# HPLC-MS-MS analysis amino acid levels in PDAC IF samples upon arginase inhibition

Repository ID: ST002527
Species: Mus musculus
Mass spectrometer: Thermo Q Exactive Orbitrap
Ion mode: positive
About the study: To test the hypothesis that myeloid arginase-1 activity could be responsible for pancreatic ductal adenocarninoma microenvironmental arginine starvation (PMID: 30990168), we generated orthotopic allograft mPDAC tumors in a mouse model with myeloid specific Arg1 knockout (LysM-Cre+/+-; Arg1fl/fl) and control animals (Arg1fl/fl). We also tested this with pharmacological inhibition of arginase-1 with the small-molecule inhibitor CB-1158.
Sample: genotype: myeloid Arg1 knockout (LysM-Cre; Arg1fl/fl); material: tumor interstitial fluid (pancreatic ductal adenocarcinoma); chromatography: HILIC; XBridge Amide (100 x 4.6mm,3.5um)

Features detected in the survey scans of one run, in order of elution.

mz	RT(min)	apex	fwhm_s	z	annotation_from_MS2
120.103	9.12	1.2e6	17	-
203.044	9.12	1.2e6	10	-
194.032	9.12	1.2e6	9	-
218.072	9.12	1.1e6	10	-
146.165	9.15	2.2e6	9	1
126.102	9.17	1.5e6	29	-
360.149	9.17	1.0e6	13	1
198.089	9.20	7.5e6	6	1
257.031	9.20	4.0e6	9	-
181.961	9.20	1.5e6	12	-
114.031	9.20	9.6e5	12	-
381.078	9.20	9.3e5	13	-
136.940	9.22	1.3e8	6	1
166.951	9.22	4.6e6	6	-
296.065	9.22	3.2e6	9	1
246.917	9.22	1.1e6	12	-
479.055	9.24	1.4e6	10	1
94.930	9.27	5.9e6	14	-
174.886	9.27	1.4e6	9	-
96.928	9.27	9.0e5	10	-
176.875	9.29	1.2e7	13	1
166.951	9.29	5.7e6	10	1
112.896	9.29	3.6e6	16	-
116.070	9.29	3.5e6	17	-	C5H10NO2+
290.883	9.29	2.6e6	10	1
212.842	9.29	2.1e6	9	-
122.924	9.29	1.6e6	14	-
136.934	9.29	1.1e6	16	-
114.893	9.29	1.1e6	14	-
136.944	9.29	8.8e5	10	-
234.917	9.32	9.4e7	12	1
332.894	9.32	4.9e7	10	1
430.870	9.32	1.2e7	9	1
318.878	9.32	1.6e6	10	1
336.889	9.32	1.4e6	9	1
238.913	9.32	1.4e6	12	-
372.828	9.32	1.3e6	10	-
220.901	9.32	1.2e6	10	-
308.849	9.32	1.2e6	10	-
140.936	9.32	1.1e6	14	-
136.940	9.34	2.0e8	12	1
316.920	9.39	4.4e7	10	1
79.990	9.39	1.8e7	17	-
414.896	9.39	1.2e7	9	1
81.988	9.39	1.7e6	21	-
274.909	9.39	1.7e6	9	-
302.904	9.39	1.0e6	10	-
160.901	9.41	5.3e6	10	-
496.900	9.41	4.9e6	9	1
340.881	9.41	1.2e6	7	-
218.943	9.44	8.3e7	10	1
104.992	9.44	4.0e7	4	-
64.016	9.44	2.7e7	6	-
398.922	9.44	1.9e7	9	1
258.936	9.44	1.9e6	9	-
78.956	9.44	1.3e6	10	-
300.946	9.46	6.5e7	10	1
120.966	9.46	6.0e7	16	1
382.949	9.46	3.0e7	10	1
480.926	9.46	9.7e6	7	1
150.977	9.46	2.2e6	13	-
324.907	9.46	1.8e6	8	-
161.993	9.46	1.7e6	14	-
286.930	9.46	1.2e6	10	1
202.969	9.48	9.6e7	17	1
464.951	9.48	1.6e7	10	1
144.927	9.48	4.5e6	11	-
242.961	9.48	2.8e6	16	1
308.933	9.48	2.5e6	14	1
180.987	9.48	1.1e6	13	-
284.972	9.51	1.1e8	18	-
286.970	9.51	7.5e6	17	1
270.956	9.51	2.2e6	16	-
186.984	9.53	1.3e6	37	-
390.936	9.55	9.7e5	17	-
366.975	9.58	4.9e7	21	1
448.978	9.58	2.9e7	20	1
285.975	9.58	6.9e6	18	-
135.003	9.60	5.2e6	11	-
217.006	9.60	1.1e6	41	-
64.016	9.62	5.8e7	6	-
186.986	9.62	2.3e6	44	-
269.013	9.62	1.4e6	13	-
254.983	9.65	5.1e6	38	1
172.980	9.65	1.8e6	38	-
336.985	9.65	1.5e6	38	1
90.977	9.65	1.1e6	49	-
186.995	9.67	2.9e8	45	1
268.998	9.67	2.6e8	41	1
104.992	9.67	2.1e8	14	-
351.001	9.67	1.1e8	41	1
433.004	9.67	6.5e7	39	1
64.016	9.67	5.9e7	8	1
299.008	9.67	1.8e6	42	-
418.988	9.67	1.2e6	37	1
106.996	9.74	9.4e5	48	-
104.992	9.76	2.2e8	6	-
165.013	9.76	2.8e6	49	1
268.983	9.76	2.1e6	39	-
64.016	9.79	5.4e7	7	-
